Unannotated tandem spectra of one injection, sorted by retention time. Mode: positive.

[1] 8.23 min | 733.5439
733.5440   1.00
731.5065   0.01

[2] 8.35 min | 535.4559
535.4519   0.59
533.4700   0.06
533.3799   1.00
532.8622   0.12
532.4077   0.16
532.3563   0.17
492.4510   0.10
385.3748   0.05
341.3405   0.10
312.2231   0.05
310.3149   0.06
297.2233   0.06
283.1760   0.28
282.2837   0.07
237.1926   0.14
177.1125   0.22
163.1144   0.05
141.1618   0.07
133.0869   0.29
127.1499   0.09
117.0920   0.06
89.0618   0.20

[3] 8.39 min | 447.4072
447.4009   1.00
445.3495   0.06
445.2807   0.06
430.3712   0.06
427.3496   0.09
385.3347   0.05
360.1657   0.05
307.1754   0.07
295.1457   0.05
283.0919   0.06
195.1218   0.27
190.1229   0.08
177.1123   0.10
173.0669   0.06
143.0240   0.06
135.1178   0.05
133.1106   0.10
133.0826   0.13
133.0575   0.07
117.0937   0.06
107.0685   0.06
89.0611   0.27

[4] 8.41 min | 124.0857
124.0872   1.00
123.8152   0.02
123.0894   0.13
122.9660   0.02

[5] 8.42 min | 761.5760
761.5753   1.00
759.6749   0.03
759.5702   0.09
759.4957   0.05
758.6305   0.04
758.5379   0.08
758.4805   0.03
757.5525   0.04
717.5366   0.02
711.8154   0.02
491.2844   0.02
481.3655   0.02
451.2026   0.02
427.2825   0.03
358.7711   0.03
299.1820   0.02
233.1745   0.05
175.1390   0.03
157.1270   0.04
145.0860   0.02
117.0933   0.04
87.0431   0.03

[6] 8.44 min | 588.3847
588.3837   1.00
586.8699   0.06
586.5020   0.05
586.4208   0.09
586.3614   0.08
585.8815   0.10
585.4266   0.10
551.2375   0.06
507.1069   0.05
472.4321   0.04
433.3024   0.06
285.1875   0.05
282.2856   0.04
258.1928   0.08
227.2006   0.11
195.1164   0.04
181.0867   0.05
166.0906   0.04
133.0872   0.07
113.0725   0.06
109.0734   0.06
108.0860   0.04

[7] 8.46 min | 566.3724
566.3738   1.00
564.4933   0.20
564.3984   0.21
564.3517   0.12
563.4783   0.09
563.4297   0.13
563.3758   0.08
547.3041   0.08
423.3687   0.09
411.3593   0.08
310.3092   0.09
308.1770   0.08
285.1979   0.07
283.2814   0.11
283.2000   0.11
234.1731   0.10
231.2107   0.07
151.1121   0.07
125.0947   0.13
99.0392   0.08
97.0995   0.08
89.0525   0.07

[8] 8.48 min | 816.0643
816.0582   1.00
814.5543   0.26
814.4580   0.08
813.5718   0.19
813.5508   0.16
813.0830   0.10
812.5618   0.05
725.8761   0.05
693.4644   0.05
457.3199   0.07
374.2782   0.05
352.2440   0.05
322.7321   0.05
305.7326   0.04
300.2230   0.07
293.2023   0.04
283.1462   0.04
277.2219   0.05
233.1771   0.05
230.1399   0.04
205.1536   0.05
157.1197   0.09

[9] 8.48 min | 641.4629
641.4590   1.00
639.4802   0.14
639.4328   0.17
638.4722   0.09
625.4351   0.06
624.5436   0.05
624.4657   0.06
616.0698   0.05
579.5435   0.06
467.3372   0.07
453.2194   0.05
423.3556   0.05
339.3215   0.05
282.2839   0.08
275.1726   0.08
239.1104   0.05
223.2074   0.06
189.0917   0.05
165.1219   0.05
153.0927   0.05
101.0965   0.09
89.0543   0.10

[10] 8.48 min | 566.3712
566.3714   1.00
564.3619   0.11
563.4829   0.09
563.4299   0.19
563.3726   0.11
530.8404   0.13
411.3685   0.11
395.3842   0.10
311.2428   0.11
311.1489   0.09
308.1914   0.12
293.1895   0.08
286.2202   0.08
282.2781   0.10
222.1114   0.09
213.0154   0.08
195.1027   0.08
149.0628   0.09
134.0971   0.09
123.0434   0.08
113.0720   0.08
91.0555   0.09

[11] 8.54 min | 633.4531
633.4500   1.00
631.4582   0.24
631.0798   0.05
630.5242   0.07
630.4600   0.14
630.4109   0.11
630.0887   0.19
629.7568   0.06
628.9513   0.05
489.8200   0.05
409.2735   0.07
390.3008   0.05
368.3299   0.13
331.2368   0.07
307.9506   0.05
292.1865   0.05
281.1969   0.05
225.1509   0.08
211.0909   0.14
144.0782   0.05
101.0767   0.06
89.0618   0.12

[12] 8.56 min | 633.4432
633.4455   1.00
631.4769   0.11
631.4271   0.21
631.3564   0.06
630.4617   0.10
630.0790   0.05
629.9155   0.12
629.7500   0.09
629.4814   0.07
617.4423   0.05
578.0433   0.06
467.1228   0.09
385.3342   0.05
371.9067   0.05
368.3278   0.12
329.2292   0.05
223.0943   0.08
211.0922   0.16
175.1357   0.09
100.1165   0.06
89.0591   0.05
87.0454   0.05

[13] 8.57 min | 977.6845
977.6824   1.00
976.1440   0.07
975.6763   0.06
973.7892   0.05
973.7125   0.07
973.6236   0.05
961.1462   0.04
937.8774   0.06
826.4721   0.06
806.0353   0.05
657.4601   0.04
639.8130   0.05
614.4644   0.05
565.3873   0.04
537.3749   0.05
523.2086   0.04
517.3120   0.04
364.2389   0.04
325.1860   0.06
285.0922   0.04
259.1629   0.04
181.0657   0.04

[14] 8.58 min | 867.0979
867.1044   1.00
865.0975   0.08
864.6294   0.32
864.1141   0.11
864.0350   0.10
863.6377   0.42
861.5146   0.10
781.5440   0.09
679.4432   0.09
555.3048   0.08
553.3124   0.10
546.4282   0.09
436.8145   0.10
403.2496   0.09
391.2026   0.08
310.1314   0.08
285.2091   0.09
227.2045   0.09
213.1105   0.09
195.1401   0.09
117.0928   0.09
99.0830   0.08

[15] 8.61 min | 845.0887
845.0830   1.00
843.5713   0.20
842.6622   0.08
842.5928   0.23
842.0959   0.07
841.5818   0.20
808.5546   0.08
532.3538   0.06
510.3113   0.06
453.3031   0.06
373.0629   0.06
317.1663   0.06
307.1422   0.06
275.1836   0.07
233.1741   0.05
183.1279   0.07
175.1291   0.07
166.1278   0.07
135.0800   0.06
133.0872   0.06
117.0886   0.09
99.0800   0.11

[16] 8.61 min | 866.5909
866.5986   1.00
864.6411   0.18
863.6335   0.25
863.5429   0.05
862.6377   0.06
862.5924   0.07
846.6758   0.05
833.5845   0.05
811.9270   0.05
805.9432   0.05
758.4787   0.05
716.4274   0.05
683.4177   0.05
661.4742   0.06
589.4528   0.05
357.2456   0.05
291.2081   0.05
247.1510   0.05
219.1642   0.05
202.1189   0.05
175.1358   0.05
103.0742   0.05

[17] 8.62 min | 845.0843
845.0832   1.00
843.5793   0.28
842.6009   0.26
842.5550   0.14
841.6216   0.09
841.5644   0.32
841.1960   0.06
760.4388   0.06
687.3792   0.05
640.2676   0.06
501.3875   0.07
485.2836   0.06
475.2856   0.06
445.2591   0.07
418.7952   0.06
349.2549   0.09
320.2332   0.07
302.1751   0.05
234.1789   0.07
171.0774   0.06
137.1061   0.06
117.0900   0.13

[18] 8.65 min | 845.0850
845.0824   1.00
843.5024   0.04
842.5978   0.12
842.5692   0.14
841.6395   0.05
841.5872   0.05
841.5402   0.08
573.4111   0.06
409.9689   0.05
389.2550   0.09
349.7641   0.04
340.2634   0.05
315.8460   0.04
313.1649   0.05
299.2743   0.05
245.0052   0.04
233.1731   0.06
215.1725   0.04
99.0830   0.08
88.0483   0.05
87.0455   0.04
83.0865   0.04

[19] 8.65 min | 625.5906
624.0447   0.03
623.0320   0.30
622.0276   1.00
558.0179   0.04
540.0047   0.11
477.9913   0.03
289.9424   0.04
245.9376   0.05

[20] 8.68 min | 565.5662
565.5704   0.70
563.4290   0.18
563.3687   0.23
562.3989   0.18
495.3192   0.15
438.3044   0.10
380.7664   0.12
358.2834   0.12
351.7177   0.11
328.3420   0.22
311.3148   0.31
310.3117   0.72
309.3290   0.25
300.3084   0.16
299.3097   0.39
283.2849   0.17
282.2817   1.00
281.2969   0.34
273.1847   0.18
186.1275   0.10
167.0928   0.10
143.1085   0.11

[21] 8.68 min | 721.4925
721.4969   1.00
719.4920   0.40
719.4056   0.32
719.3249   0.07
718.5579   0.12
718.4880   0.14
690.3229   0.08
677.4939   0.11
672.9315   0.07
614.3522   0.07
609.3631   0.13
585.3830   0.08
576.4414   0.08
409.1005   0.07
350.2177   0.08
329.2307   0.13
320.1966   0.07
292.1991   0.11
261.1417   0.07
226.1716   0.09
175.1311   0.15
125.0614   0.08

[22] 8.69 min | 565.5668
565.5741   0.73
563.4379   0.16
563.3549   0.11
562.3996   0.09
447.2994   0.15
438.3089   0.09
429.7740   0.10
381.3660   0.09
365.1886   0.09
327.3352   0.16
311.3094   0.19
310.3119   1.00
309.3240   0.17
305.8713   0.09
299.3036   0.16
283.2825   0.31
282.2797   0.90
281.2962   0.21
241.1599   0.12
231.1045   0.09
179.1474   0.12
168.1247   0.09

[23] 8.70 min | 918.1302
918.1282   1.00
916.6103   0.24
916.1633   0.13
915.6772   0.11
915.6233   0.13
914.6381   0.10
913.6721   0.14
880.6642   0.08
842.0978   0.09
718.6182   0.09
657.3588   0.08
612.0233   0.09
527.8600   0.09
519.6522   0.11
363.2693   0.11
255.1481   0.08
204.1581   0.09
195.0968   0.08
177.1149   0.10
172.1023   0.12
117.0642   0.10
113.0620   0.08

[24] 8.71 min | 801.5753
801.5691   1.00
799.6105   0.07
799.5257   0.05
798.6034   0.08
798.5256   0.06
798.2084   0.05
758.5302   0.04
653.3976   0.04
636.4815   0.04
531.9976   0.04
415.9321   0.04
247.1706   0.03
233.1739   0.05
221.1237   0.05
215.1262   0.04
206.1445   0.04
165.0541   0.05
161.1143   0.04
139.1118   0.03
108.0873   0.04
107.0893   0.04
101.0620   0.04

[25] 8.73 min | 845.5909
845.5927   1.00
844.0795   0.18
843.5986   0.07
843.5607   0.12
843.3264   0.03
842.6067   0.05
842.1143   0.05
841.8950   0.04
841.6483   0.04
841.5842   0.03
790.5739   0.03
712.1364   0.03
621.4382   0.03
438.3021   0.03
352.2131   0.03
293.2127   0.05
281.2864   0.03
249.1693   0.05
181.0804   0.03
179.1489   0.03
159.1314   0.03
123.0858   0.04

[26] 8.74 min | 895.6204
895.6169   1.00
893.6401   0.39
892.9007   0.13
892.6465   0.14
891.6516   0.16
865.7388   0.10
725.4701   0.09
667.4567   0.09
629.4527   0.10
587.4328   0.09
517.3322   0.09
411.3796   0.08
384.3393   0.11
335.1890   0.11
333.1977   0.09
234.1772   0.12
233.1739   0.11
211.0913   0.09
179.1041   0.08
137.1080   0.09
136.0617   0.09
108.0836   0.08

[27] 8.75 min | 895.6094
895.6118   1.00
893.6290   0.21
893.1219   0.07
892.6179   0.08
892.4316   0.07
891.6512   0.11
737.2175   0.10
716.5206   0.08
617.3463   0.07
605.3651   0.07
466.2476   0.08
459.1463   0.08
373.2600   0.07
366.9088   0.10
336.2411   0.07
331.7280   0.07
331.2326   0.10
283.1680   0.07
263.1981   0.07
219.1636   0.07
150.0997   0.06
117.0902   0.17

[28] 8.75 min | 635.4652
635.4615   1.00
633.4445   0.72
633.3646   0.09
632.9395   0.20
632.0575   0.09
619.4408   0.13
618.4556   0.23
617.4583   0.76
578.3829   0.10
564.0644   0.08
365.1673   0.10
359.8610   0.09
285.2107   0.08
281.1780   0.09
267.2415   0.10
237.1537   0.09
217.1293   0.10
211.0961   0.22
201.1684   0.10
189.1253   0.12
131.0854   0.09
123.1106   0.08

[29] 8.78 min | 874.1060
874.1052   1.00
872.5732   0.12
871.6317   0.17
871.2660   0.06
870.6503   0.10
870.5855   0.11
866.5358   0.07
818.5621   0.06
689.0492   0.06
677.4477   0.07
525.3270   0.06
521.3824   0.08
505.3436   0.07
438.2856   0.06
335.2278   0.06
291.2186   0.06
283.1197   0.07
254.1321   0.08
219.1726   0.06
187.1261   0.06
141.0633   0.07
115.0808   0.06

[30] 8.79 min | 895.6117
895.6200   1.00
894.0740   0.06
893.6450   0.10
893.5587   0.07
892.6560   0.16
865.6058   0.06
859.6762   0.07
811.3892   0.06
677.4395   0.08
605.4155   0.09
595.3805   0.06
587.3294   0.08
491.3287   0.07
476.9438   0.07
473.3453   0.06
397.2901   0.05
353.7517   0.07
309.7987   0.05
300.8332   0.06
273.1893   0.11
244.1619   0.06
177.1162   0.06

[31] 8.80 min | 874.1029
874.1071   1.00
872.5916   0.13
872.1188   0.09
871.6277   0.16
870.6138   0.10
869.6553   0.09
863.0802   0.08
817.8918   0.08
676.4116   0.07
599.4269   0.06
563.9255   0.07
561.3600   0.06
537.2972   0.07
410.1930   0.07
302.2172   0.09
277.1842   0.07
233.1771   0.13
220.1509   0.06
204.1533   0.08
159.1403   0.08
117.0931   0.13
99.0814   0.06

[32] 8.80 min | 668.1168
668.1104   1.00
666.5402   0.09
665.4604   0.26
664.9497   0.10
578.4377   0.10
393.2869   0.12
383.2847   0.11
310.2152   0.12
281.8444   0.11
267.1213   0.09
245.1200   0.10
234.1744   0.11
232.2148   0.09
175.1333   0.11
166.1289   0.11
157.1251   0.16
155.1082   0.09
142.1296   0.10
130.1020   0.09
115.0712   0.18
108.0868   0.15
83.0872   0.09

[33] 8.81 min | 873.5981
873.6030   1.00
871.6230   0.21
871.1377   0.06
870.6267   0.09
869.6113   0.04
855.4800   0.03
751.1580   0.03
742.7065   0.03
605.9288   0.04
563.4124   0.04
489.1677   0.03
474.2901   0.03
419.2410   0.04
411.2282   0.03
407.2974   0.03
387.2610   0.03
342.2197   0.03
233.1806   0.07
197.1418   0.03
182.0622   0.04
157.1260   0.11
115.0754   0.03

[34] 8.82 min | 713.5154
713.5180   1.00
711.5477   0.04
711.4762   0.05
711.4432   0.04
709.5320   0.02
699.5064   0.02
679.4814   0.03
654.0991   0.02
578.3608   0.03
543.0500   0.02
526.8453   0.03
450.3364   0.03
437.3936   0.03
389.2505   0.02
355.9763   0.03
313.1976   0.03
303.2115   0.02
248.1631   0.03
228.2117   0.03
223.8288   0.03
175.1339   0.05
117.0898   0.04

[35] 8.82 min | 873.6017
873.6033   1.00
872.0803   0.05
871.6348   0.23
871.1237   0.03
870.6506   0.03
870.6226   0.03
869.5501   0.03
818.2050   0.04
757.2533   0.04
652.9647   0.05
573.3821   0.04
536.1024   0.03
425.7754   0.03
417.2713   0.03
391.2111   0.04
383.2639   0.03
329.1901   0.03
275.1852   0.03
233.1707   0.03
226.1636   0.04
195.1380   0.04
139.1038   0.04

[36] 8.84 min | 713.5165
713.5151   1.00
711.7522   0.05
711.6350   0.05
711.5236   0.12
710.9781   0.07
710.7225   0.06
710.4724   0.04
710.0063   0.04
653.7703   0.04
579.3694   0.04
482.7981   0.04
470.3107   0.04
469.3112   0.03
383.2301   0.03
282.8054   0.03
264.1956   0.04
197.1169   0.04
187.1089   0.04
176.7935   0.04
175.1307   0.05
117.0872   0.08
99.0825   0.04

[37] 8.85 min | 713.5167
713.5126   1.00
711.6182   0.09
711.5130   0.05
710.5639   0.05
710.4879   0.10
655.1025   0.05
653.7700   0.05
555.2551   0.05
505.3948   0.07
457.2905   0.07
432.2656   0.07
411.4140   0.05
399.3051   0.06
377.6553   0.06
291.1403   0.05
271.2067   0.05
263.1785   0.05
262.8406   0.05
223.1522   0.05
187.0607   0.05
139.0688   0.05
113.0724   0.05

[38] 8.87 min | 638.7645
638.7596   1.00
636.5965   0.19
636.4640   0.18
635.4380   0.27
634.2249   0.23
618.4111   0.19
547.3456   0.19
501.0004   0.19
452.2762   0.16
449.2179   0.20
413.3676   0.20
405.2707   0.19
389.2469   0.23
383.2256   0.25
327.2301   0.19
306.8203   0.22
244.1723   0.26
186.1165   0.33
151.1005   0.19
108.0884   0.63
94.0700   0.16
89.0618   0.32

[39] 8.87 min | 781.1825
781.1827   1.00
779.5533   0.17
777.5867   0.14
601.4575   0.14
521.2170   0.14
505.2254   0.17
446.1197   0.22
424.3503   0.14
389.2667   0.14
375.2595   0.24
356.0768   0.24
325.2156   0.16
321.1201   0.13
301.0610   0.37
300.1136   0.13
297.0651   0.19
284.8530   0.16
255.2415   0.19
233.1727   0.15
175.1331   0.18
155.0230   0.14
137.1069   0.19

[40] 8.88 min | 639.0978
639.0970   1.00
637.4957   0.17
637.4461   0.17
636.5228   0.10
635.4625   0.07
620.5359   0.09
590.7369   0.08
558.3538   0.10
496.8410   0.08
487.9913   0.07
447.2851   0.09
344.2472   0.08
343.3220   0.07
269.8495   0.08
264.1946   0.09
159.1200   0.08
149.1319   0.09
109.1065   0.07
108.0921   0.15
100.0838   0.07
99.0846   0.09
79.0650   0.10

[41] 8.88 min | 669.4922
669.4901   1.00
667.4946   0.16
667.4099   0.11
667.3310   0.08
667.0709   0.08
666.5450   0.09
666.4492   0.10
612.4047   0.06
602.4008   0.07
577.3879   0.08
526.3542   0.07
385.2337   0.08
354.2567   0.07
347.2625   0.06
307.1503   0.08
282.2881   0.06
280.2603   0.07
249.1537   0.06
177.1266   0.06
137.1071   0.06
131.0778   0.07
117.1026   0.06

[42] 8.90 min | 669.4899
669.4916   1.00
667.5125   0.33
667.4641   0.21
667.2537   0.11
666.6949   0.15
666.4844   0.21
666.4202   0.16
488.3340   0.13
469.3168   0.12
351.7209   0.12
299.1236   0.13
290.9487   0.16
282.2786   0.16
277.8628   0.10
255.1230   0.10
215.1456   0.12
175.1345   0.10
169.0812   0.12
149.1149   0.12
133.1025   0.12
108.0904   0.15
89.0581   0.18

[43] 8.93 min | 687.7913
685.5253   1.00
685.4238   0.22
684.5298   0.28
684.4891   0.38
682.7543   0.20
664.4972   0.28
655.4570   0.20
525.2780   0.19
510.9607   0.21
435.2853   0.18
404.2078   0.18
401.2153   0.20
333.8931   0.24
301.1532   0.21
286.1879   0.18
215.1493   0.20
206.1484   0.28
185.0629   0.22
175.1349   0.30
117.0884   0.37
108.0862   0.20
99.0889   0.20

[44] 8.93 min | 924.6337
924.6394   1.00
923.0163   0.13
922.6772   0.09
922.0131   0.27
801.5533   0.08
772.0134   0.13
750.5198   0.09
501.1857   0.09
491.3975   0.07
453.2939   0.08
379.2386   0.08
338.9991   0.11
291.2248   0.12
291.1458   0.07
273.1838   0.14
251.1924   0.08
227.1252   0.09
215.0866   0.09
204.1528   0.08
193.1203   0.14
153.0881   0.08
108.0860   0.18

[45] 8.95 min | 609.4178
609.4110   1.00
607.6096   0.14
607.4898   0.13
606.5926   0.20
604.5397   0.08
589.5416   0.09
588.5291   0.22
508.8246   0.09
425.3452   0.08
391.2983   0.09
348.2518   0.09
333.2022   0.08
273.2098   0.08
261.1791   0.09
244.1558   0.13
221.0964   0.08
157.1239   0.08
117.0905   0.12
115.0722   0.11
107.9638   0.08
103.0721   0.12
81.0306   0.09

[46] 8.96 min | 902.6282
902.6221   1.00
900.6833   0.11
900.6172   0.23
900.0574   0.11
899.6873   0.07
898.7162   0.08
875.6985   0.08
844.2215   0.07
835.4019   0.07
639.5040   0.10
428.1653   0.08
424.2969   0.07
408.7505   0.07
401.3240   0.07
267.2227   0.07
233.1673   0.20
215.1440   0.08
198.1221   0.07
178.9022   0.11
176.1366   0.11
166.1331   0.09
81.0308   0.08

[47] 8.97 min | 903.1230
903.1232   1.00
901.5703   0.11
900.7358   0.09
900.6625   0.11
900.6110   0.13
900.5499   0.08
900.4299   0.09
899.6729   0.10
899.6237   0.10
730.4859   0.10
586.3371   0.08
483.7928   0.09
389.2795   0.10
364.2329   0.08
322.7354   0.08
316.7145   0.09
234.0804   0.08
161.1082   0.08
117.0924   0.14
101.0951   0.08
100.0854   0.08
87.0456   0.14

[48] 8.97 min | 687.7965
687.7943   1.00
685.5351   0.17
685.4394   0.08
685.3188   0.07
684.7048   0.07
684.5961   0.07
684.5074   0.09
684.4583   0.20
679.0367   0.08
649.3121   0.07
429.2659   0.15
401.2326   0.08
339.9003   0.07
329.1871   0.08
301.2075   0.09
258.1864   0.09
254.1690   0.06
230.9911   0.07
190.9009   0.10
137.1010   0.09
125.0957   0.07
99.1154   0.09

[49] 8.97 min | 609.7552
607.5881   0.71
606.6039   0.87
606.4267   0.52
590.5593   0.41
589.5361   0.48
570.5219   0.43
524.3538   0.42
491.3111   0.54
440.9899   0.37
371.3418   0.35
311.3136   0.44
309.3346   0.49
308.3064   0.41
281.2980   0.56
273.6971   0.71
260.2351   1.00
239.1937   0.37
209.1630   0.42
204.1506   0.35
193.0694   0.39
137.1060   0.38
103.0752   0.34

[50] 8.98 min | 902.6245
902.6184   1.00
900.1395   0.09
899.9668   0.05
899.6786   0.06
899.6085   0.05
898.3867   0.04
895.1694   0.04
886.5607   0.05
882.5051   0.04
735.5920   0.05
643.3837   0.04
574.3915   0.04
468.8148   0.04
342.2723   0.04
335.7284   0.06
313.2291   0.04
291.2247   0.05
273.1797   0.05
267.1732   0.04
245.1801   0.06
209.1596   0.05
175.1332   0.04

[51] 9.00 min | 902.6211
902.6190   1.00
901.0763   0.04
900.6515   0.10
900.2906   0.05
900.1420   0.10
899.6880   0.13
899.6105   0.05
853.6275   0.05
732.5714   0.04
679.4709   0.06
505.3528   0.10
389.2582   0.04
377.3333   0.06
369.2617   0.04
331.2320   0.05
236.1312   0.04
209.1550   0.04
203.0646   0.05
175.1297   0.05
137.1345   0.04
123.0400   0.04
87.0423   0.04

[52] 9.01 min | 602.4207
600.4832   0.06
599.4473   0.04
598.8785   0.04
505.3569   0.04
496.3219   0.09
413.3599   0.05
412.3647   0.24
411.3636   1.00
411.3221   0.07
409.2700   0.06
408.7545   0.04
389.2457   0.06
333.2098   0.05
319.1905   0.06
317.1739   0.10
309.3232   0.04
302.2095   0.05
281.3007   0.06
265.1421   0.04
137.1068   0.05
117.0921   0.11
99.0811   0.04

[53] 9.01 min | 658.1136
656.5054   1.00
656.4437   0.49
656.2068   0.74
655.9390   0.69
655.6887   1.00
655.5355   0.39
655.3996   0.46
654.9635   0.41
654.4614   0.41
609.9611   0.45
411.3569   0.53
403.2484   0.59
402.2385   0.44
401.2117   0.59
396.3661   0.39
303.9448   0.47
267.1737   0.49
262.1955   0.44
233.1693   0.48
175.1333   0.53
166.1288   0.73
117.0937   0.69

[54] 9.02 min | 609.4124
609.4088   1.00
607.4890   0.24
607.3969   0.15
606.8954   0.14
606.5925   0.35
589.5416   0.20
580.3955   0.16
573.3837   0.14
512.9409   0.13
433.2822   0.16
389.2698   0.18
337.1654   0.14
333.0715   0.14
311.2977   0.13
307.8864   0.15
282.2950   0.13
260.2384   0.29
243.1547   0.13
237.1880   0.14
228.8171   0.15
197.0811   0.16
101.0936   0.26

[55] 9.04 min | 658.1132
658.1086   1.00
656.5178   0.12
655.9498   0.37
655.7042   0.15
655.5143   0.23
654.9741   0.19
654.4695   0.17
411.3712   0.12
403.2701   0.10
401.2270   0.17
361.2191   0.10
325.8834   0.10
273.1859   0.13
248.1634   0.10
234.8246   0.10
225.1138   0.11
195.8026   0.18
189.0816   0.12
175.1323   0.23
173.0738   0.11
117.0891   0.12
115.0773   0.15

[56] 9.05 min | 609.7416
609.7477   1.00
607.5798   0.07
607.5109   0.09
606.5917   0.13
606.4545   0.15
604.1122   0.10
603.9006   0.13
518.5912   0.09
496.8398   0.10
411.3575   0.11
406.3501   0.07
395.3626   0.07
393.2829   0.08
330.2348   0.07
281.2947   0.07
280.2541   0.09
224.1734   0.07
195.8073   0.19
190.1657   0.07
181.1112   0.08
178.8599   0.07
99.0802   0.14

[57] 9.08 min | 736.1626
736.1541   1.00
733.5217   0.70
732.5377   0.66
565.3775   0.46
518.3419   0.59
505.3371   0.57
481.3950   0.39
449.2191   0.44
413.3209   0.48
411.3530   0.41
310.7144   0.39
273.1863   0.82
239.1590   0.49
233.1693   0.67
219.1610   0.59
184.0674   0.44
177.1205   0.46
170.0937   0.46
113.0962   0.49
91.0727   0.51
89.0626   0.39
81.0692   0.54

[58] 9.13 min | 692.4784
692.4688   1.00
690.7475   0.12
689.5372   0.14
665.4335   0.08
589.3062   0.08
490.3092   0.08
478.3299   0.10
374.7504   0.11
335.2289   0.12
316.1795   0.08
313.2035   0.11
273.1855   0.11
241.1411   0.08
223.0974   0.09
215.1550   0.10
190.9019   0.12
176.1251   0.09
166.1306   0.25
158.0896   0.09
108.0883   0.09
99.0820   0.09
81.0689   0.11

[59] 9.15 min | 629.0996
629.0922   1.00
627.5020   0.13
627.4358   0.11
623.7037   0.11
607.5809   0.17
571.4416   0.12
563.3832   0.14
553.6284   0.11
505.3572   0.17
343.3376   0.12
302.2090   0.12
229.1651   0.10
217.1046   0.11
215.1497   0.20
195.8032   0.15
195.1494   0.11
191.9110   0.10
186.1226   0.11
166.1271   0.11
157.1232   0.19
123.0514   0.10
101.0925   0.16

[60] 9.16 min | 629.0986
629.0948   1.00
626.9385   0.10
625.4363   0.10
584.3565   0.08
483.3729   0.09
409.2579   0.08
391.0744   0.10
389.2480   0.08
313.2188   0.08
281.1362   0.08
272.2647   0.07
235.1845   0.07
233.1744   0.11
195.8030   0.07
195.1556   0.15
190.9009   0.18
173.1341   0.07
166.1279   0.14
137.1084   0.07
117.0871   0.10
108.0876   0.19
99.0783   0.18

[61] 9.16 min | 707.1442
707.1440   1.00
705.5775   0.24
705.5013   0.26
704.6616   0.24
704.4861   0.36
703.9783   0.19
703.4427   0.19
679.4714   0.24
643.9422   0.23
630.3597   0.20
489.3321   0.20
444.3490   0.23
389.2579   0.21
380.9303   0.19
355.2907   0.18
345.2176   0.20
343.3387   0.24
203.0512   0.21
175.1288   0.22
137.1081   0.23
114.0536   0.31
108.0857   0.29

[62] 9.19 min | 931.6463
931.6436   1.00
929.7251   0.05
929.6567   0.11
929.1638   0.06
929.1088   0.04
928.6820   0.07
928.1666   0.06
927.6221   0.04
915.1580   0.07
875.6487   0.05
844.5680   0.05
765.9536   0.04
656.7403   0.04
563.3798   0.05
451.9829   0.05
432.1819   0.05
246.9143   0.04
195.0905   0.04
179.1306   0.05
175.1385   0.05
117.0912   0.04
115.0744   0.06

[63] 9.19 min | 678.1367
678.1287   1.00
676.4702   0.21
675.4969   0.30
675.4505   0.31
675.3795   0.36
643.0405   0.18
640.4117   0.22
595.4816   0.24
483.3020   0.19
461.2834   0.18
389.2386   0.22
284.8126   0.21
273.1939   0.31
253.8525   0.22
247.0560   0.19
233.1809   0.25
224.2011   0.18
217.1894   0.18
164.1497   0.18
161.1232   0.22
89.0637   0.31
81.0324   0.28
